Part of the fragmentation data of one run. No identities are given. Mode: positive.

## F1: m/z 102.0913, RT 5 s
58.065 2
60.045 100
60.081 24
84.079 1
102.089 86

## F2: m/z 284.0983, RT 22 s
109.916 2
110.036 1
112.896 31
114.892 16
116.886 2
120.966 3
135.030 10
136.941 2
149.995 2
151.951 5
152.056 74
156.041 2
165.969 8
167.966 2
168.943 3
184.073 1
185.936 8
185.955 11
186.074 3
201.932 100
202.057 1
202.069 2
202.966 7
207.992 12
208.011 7
209.983 5
209.998 5
210.016 5
210.049 3
225.059 3
226.021 12
245.954 18
247.952 11
284.100 25

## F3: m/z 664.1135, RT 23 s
112.895 58
114.893 31
136.938 61
165.965 41
166.950 53
191.981 98
195.978 32
201.934 33
208.016 36
218.945 57
234.916 43
237.988 82
292.877 93
294.873 75
308.846 43
316.913 40
325.919 35
332.896 58
386.010 77
407.933 31
428.042 33
466.782 35
467.857 37
467.967 29
505.902 68
524.057 31
552.199 77
565.841 55
565.866 47
565.914 72
565.990 100
566.771 36
603.790 31
603.887 41
604.220 32
664.120 56

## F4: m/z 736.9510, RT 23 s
112.895 38
114.892 20
136.940 27
166.950 27
218.939 16
234.917 32
268.831 23
270.828 27
278.897 18
284.805 20
286.800 23
292.875 99
294.873 100
308.852 37
310.846 24
316.917 27
332.892 20
360.733 34
442.736 53
458.710 17
458.883 46
466.784 41
472.843 21
474.855 40
540.717 94
540.891 32
556.686 55
556.857 82
562.758 18
564.758 27
572.837 21
608.752 20
638.694 69
638.770 18
638.861 43
638.934 24

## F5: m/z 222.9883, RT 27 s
88.022 2
120.081 1
121.031 1
123.041 1
134.025 5
136.072 1
138.936 2
140.935 4
147.079 1
149.025 10
149.062 1
162.902 1
166.090 2
177.058 3
204.980 1
205.157 1
222.987 100

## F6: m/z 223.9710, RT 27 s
59.051 2
73.067 11
94.934 1
112.893 2
117.093 1
131.107 6
133.084 1
135.032 1
145.121 1
150.023 2
164.067 1
165.989 1
175.129 1
205.961 5
206.102 1
206.945 2
207.118 2
207.157 25
223.971 100

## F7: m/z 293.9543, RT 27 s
94.930 2
111.012 2
112.893 4
129.018 3
136.065 2
136.938 2
147.075 3
151.951 6
157.050 18
161.096 17
165.964 2
165.978 3
166.954 3
176.005 2
181.968 2
193.112 2
193.981 2
195.976 100
203.093 8
203.106 7
211.043 4
221.122 6
230.142 2
232.921 4
233.935 2
233.959 2
258.133 3
258.145 2
259.114 2
259.128 2
259.165 3
276.141 11
277.128 12
277.175 5
277.200 2
293.954 13

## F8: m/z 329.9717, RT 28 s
91.054 53
112.894 5
121.096 7
125.098 8
133.098 8
149.023 85
149.994 14
165.965 63
175.107 9
179.991 8
193.121 9
201.934 11
205.088 42
221.106 6
221.117 10
231.988 30
239.077 9
239.126 22
247.952 24
249.191 18
257.250 14
267.192 22
269.942 6
277.174 10
277.207 6
285.949 14
295.098 12
295.192 100
295.227 20
313.105 7
313.141 90
313.211 11
313.247 7
329.971 49

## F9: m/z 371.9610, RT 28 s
112.901 5
165.985 22
176.007 16
191.982 100
192.005 16
208.009 50
223.968 10
224.979 17
237.983 6
239.178 6
261.908 6
261.922 12
261.934 17
263.141 6
273.975 25
289.073 18
289.953 12
290.026 7
290.064 11
290.072 7
290.118 11
298.063 7
299.150 7
301.217 7
312.036 9
327.982 5
335.862 25
336.257 7
337.198 7
337.241 7
355.116 54
355.182 12
356.213 16

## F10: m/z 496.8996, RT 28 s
111.089 2
120.968 4
136.938 88
168.946 3
195.971 2
218.941 100
223.025 2
234.915 28
241.095 3
245.955 7
261.929 3
300.943 16
307.026 3
316.919 64
317.053 13
317.105 14
317.121 5
332.888 5
332.903 9
335.860 2
398.913 18
398.935 26
399.070 7
399.102 7
399.150 5
399.175 1
399.207 2
415.004 1
415.029 2
415.085 1
436.915 11
436.971 11
437.070 2

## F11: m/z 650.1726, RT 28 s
240.004 5
389.104 1
409.158 2
425.125 3
425.148 2
426.134 2
427.049 1
427.077 1
487.312 3
503.963 2
551.952 2
552.191 100
590.150 72
650.171 22

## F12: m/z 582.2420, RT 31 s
114.893 1
138.053 1
196.070 3
196.178 5
204.084 3
208.012 1
304.139 2
355.069 1
397.315 1
401.120 3
407.992 1
425.118 2
425.144 4
426.151 6
454.168 3
484.136 2
582.244 100

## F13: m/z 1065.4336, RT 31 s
114.900 1
213.072 2
425.155 9
552.193 100

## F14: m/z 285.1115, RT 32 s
59.067 7
99.043 2
100.039 3
104.991 2
112.893 5
120.968 17
123.084 4
131.081 3
133.095 3
136.942 4
142.090 5
147.108 5
153.053 3
164.998 7
167.114 3
169.130 4
184.103 4
185.125 4
187.085 9
201.134 9
202.967 44
225.007 2
225.023 9
226.183 3
229.207 3
243.143 8
246.966 4
249.184 5
250.183 13
267.189 4
267.195 9
267.216 10
267.252 2
268.167 9
268.199 11
285.109 100

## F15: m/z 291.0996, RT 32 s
59.060 17
84.083 15
94.928 27
95.089 14
98.974 17
109.100 17
124.083 12
136.938 32
156.105 14
162.023 7
170.970 22
185.135 23
192.911 58
199.116 31
205.152 32
207.048 16
209.020 24
213.047 24
213.084 8
215.100 33
217.078 25
231.049 42
231.066 34
245.092 100
256.163 36
273.177 28
274.178 9

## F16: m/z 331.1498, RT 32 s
84.087 3
88.112 3
92.059 5
94.932 3
98.983 19
121.098 3
149.021 10
150.023 5
166.951 9
174.989 2
176.987 13
185.025 2
205.087 5
233.004 2
233.028 3
233.040 3
240.137 2
252.995 7
254.992 7
268.197 8
270.908 4
271.186 3
278.182 3
278.226 4
295.226 4
296.175 2
296.193 7
296.234 9
313.155 2
313.180 2
313.237 2
314.144 10
314.174 6
314.247 2
314.317 2
331.147 100

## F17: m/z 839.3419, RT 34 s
425.135 37
453.166 100
839.340 13

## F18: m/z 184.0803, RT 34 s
71.073 3
82.999 100
84.083 3
98.982 1
101.010 50
101.109 4
102.094 1
103.035 1
111.006 3
124.024 64
124.997 3
142.038 3
143.020 10
143.055 50
161.073 5
184.082 30

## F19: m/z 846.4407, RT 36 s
119.086 10
135.081 3
281.139 6
295.119 2
397.202 2
415.212 100
432.239 51
846.444 27

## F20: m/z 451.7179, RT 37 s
133.060 28
135.070 57
239.145 76
299.126 42
353.075 46
391.975 73
416.324 100
434.205 77
434.315 51
434.344 51

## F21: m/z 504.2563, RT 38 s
72.083 51
73.086 9
88.113 38
89.109 100
90.111 19
119.085 19
135.082 4
281.134 2
326.212 4
383.239 6
415.214 37
416.197 3
487.236 11
487.326 6
502.693 3
502.733 3
504.254 19

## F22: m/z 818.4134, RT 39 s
105.069 1
119.086 9
135.080 3
281.138 6
295.120 1
387.183 24
404.207 15
415.212 100
432.238 54
453.169 3
818.412 37

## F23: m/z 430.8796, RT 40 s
105.070 3
107.089 1
111.044 1
119.085 3
129.055 3
133.065 100
135.084 2
147.065 2
151.076 4
279.122 18
281.137 1
296.205 1
297.133 87
413.195 2
414.225 1
415.214 9

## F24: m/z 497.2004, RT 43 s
83.061 1
119.086 1
139.024 1
143.018 2
153.037 1
155.018 2
157.036 1
167.018 1
169.033 1
185.027 1
211.049 1
229.055 15
273.097 1
303.112 1
361.986 1
363.128 22
437.192 12
438.201 1
479.342 1
488.858 1
497.197 100

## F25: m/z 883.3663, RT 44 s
437.191 2
453.165 100
454.172 4
455.171 6
467.187 3
468.191 5
469.165 46
823.362 2
883.371 31

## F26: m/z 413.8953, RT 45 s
88.109 5
88.114 15
88.118 5
102.130 10
119.087 78
133.065 100
134.068 42
135.079 3
142.080 12
159.082 3
172.118 10
181.102 3
257.050 43
261.116 16
263.119 46
271.152 16
279.123 51
280.129 21
313.123 88
323.183 4
341.200 18
353.999 18
354.164 9
369.179 58
369.208 9
379.264 19
396.190 34
396.245 5
396.300 10
397.197 60
397.227 5

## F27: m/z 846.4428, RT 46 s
119.086 9
135.080 3
281.139 6
295.118 1
397.201 1
415.212 100
432.239 34
846.443 19

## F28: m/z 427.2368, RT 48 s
59.063 20
137.100 1
235.133 1
307.247 1
321.046 1
323.039 1
410.230 1
410.319 1
427.233 100

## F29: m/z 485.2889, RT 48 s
59.065 5
71.062 100
88.115 6
179.105 3
230.244 8
284.174 6
387.213 6
403.268 6
424.975 4
425.179 4
468.363 6

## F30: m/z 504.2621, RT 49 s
72.083 29
73.086 6
88.079 2
88.113 36
89.071 4
89.109 72
90.068 3
90.093 5
90.112 12
107.087 3
119.086 44
133.065 3
135.082 12
149.025 8
230.247 12
235.968 5
281.135 8
313.277 4
326.215 10
383.218 3
383.239 3
383.255 4
383.989 4
389.280 4
415.213 100
416.214 18
424.351 5
438.210 5
444.183 3
469.350 3
487.220 5
487.249 31
487.299 3
487.325 8
502.705 2

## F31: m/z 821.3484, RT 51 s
407.139 13
407.180 10
437.194 15
453.168 100
821.354 24

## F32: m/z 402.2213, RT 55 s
59.062 1
88.113 1
91.055 1
105.068 3
129.054 1
133.064 100
171.116 4
235.132 5
251.128 93
310.192 1
321.189 2
328.302 1
339.196 2
364.279 2
366.279 2
367.187 3
384.233 1
385.203 32

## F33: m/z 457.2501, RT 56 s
59.063 17
88.114 1
89.115 1
119.085 1
133.100 1
161.133 2
180.984 1
319.199 1
337.199 1
397.193 1
423.247 1
440.277 2
457.252 100

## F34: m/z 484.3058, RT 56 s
88.113 33
89.061 1
100.113 1
131.067 1
133.087 1
157.161 1
175.135 1
177.116 2
185.180 1
201.184 1
221.134 1
231.049 1
235.014 1
245.210 3
245.224 1
251.132 1
279.184 1
283.168 2
323.219 1
327.207 1
333.269 1
355.074 1
391.304 3
416.214 1
424.172 1
424.206 1
449.348 1
467.359 11
482.766 2
484.306 100

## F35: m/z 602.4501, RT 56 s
71.092 1
89.064 1
133.082 4
177.115 4
215.198 1
221.136 1
231.247 1
245.129 1
259.232 1
324.219 4
438.194 2
438.220 1
439.342 1
459.268 3
515.247 1
542.146 5
542.182 2
542.198 2
543.190 1
567.285 2
585.180 1
585.230 1
585.339 1
585.426 13
585.476 1
602.448 100

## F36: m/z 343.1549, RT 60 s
59.059 2
59.077 3
77.049 1
86.066 3
88.110 2
105.035 18
128.058 1
136.946 2
149.100 2
158.090 2
163.074 100
175.017 4
176.090 7
221.123 4
221.138 2
230.249 1
234.060 2
240.991 3
241.119 3
241.987 8
246.100 2
246.122 6
263.148 9
263.169 2
282.965 3
282.987 8
287.058 2
287.076 1
301.120 2
301.138 3
301.153 4
302.078 3
302.147 42
308.262 3
321.149 2
326.181 3

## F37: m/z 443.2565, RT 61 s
59.062 19
119.084 12
120.087 1
121.003 1
133.066 1
135.078 2
147.116 1
240.989 1
264.136 3
294.923 2
301.143 9
322.235 1
323.237 1
361.181 1
398.210 9
399.016 1
401.989 2
425.205 1
425.282 5
425.388 5
443.254 100

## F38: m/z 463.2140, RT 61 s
59.063 19
184.070 1
240.981 2
301.135 2
342.986 3
343.005 2
358.890 1
359.187 1
381.101 6
402.952 2
422.188 11
428.222 5
446.122 3
463.213 100

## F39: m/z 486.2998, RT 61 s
59.061 1
59.069 1
71.058 1
71.088 1
72.083 1
87.044 1
88.112 23
89.061 1
100.113 1
133.081 1
135.083 1
208.104 1
235.097 2
237.171 2
328.198 1
329.203 1
383.106 1
425.986 3
427.131 1
441.252 3
468.348 2
469.182 4
469.221 2
469.243 4
469.354 6
486.295 100

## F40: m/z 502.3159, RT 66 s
59.065 2
88.112 15
103.130 1
119.082 4
121.068 1
133.066 1
133.088 2
177.111 2
324.211 1
344.215 2
359.209 6
420.174 3
446.153 2
457.247 4
485.270 6
485.293 2
485.337 4
485.372 4
493.833 3
502.321 100

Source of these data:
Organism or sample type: Homo sapiens
Sample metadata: material: HuH-7_Lok liver cell line cells; dose: 200 µM oleate for 24 h; genotype: non-targeting shRNA control; treatment: BSA-oleate; medium: delipidated serum DMEM; strain: HuH-7_Lok
Study: Metabolomics Workbench ST000679 - GNPS - Functional genomics study on Non Alcoholic fatty liver disease (NAFLD) - part II
Repository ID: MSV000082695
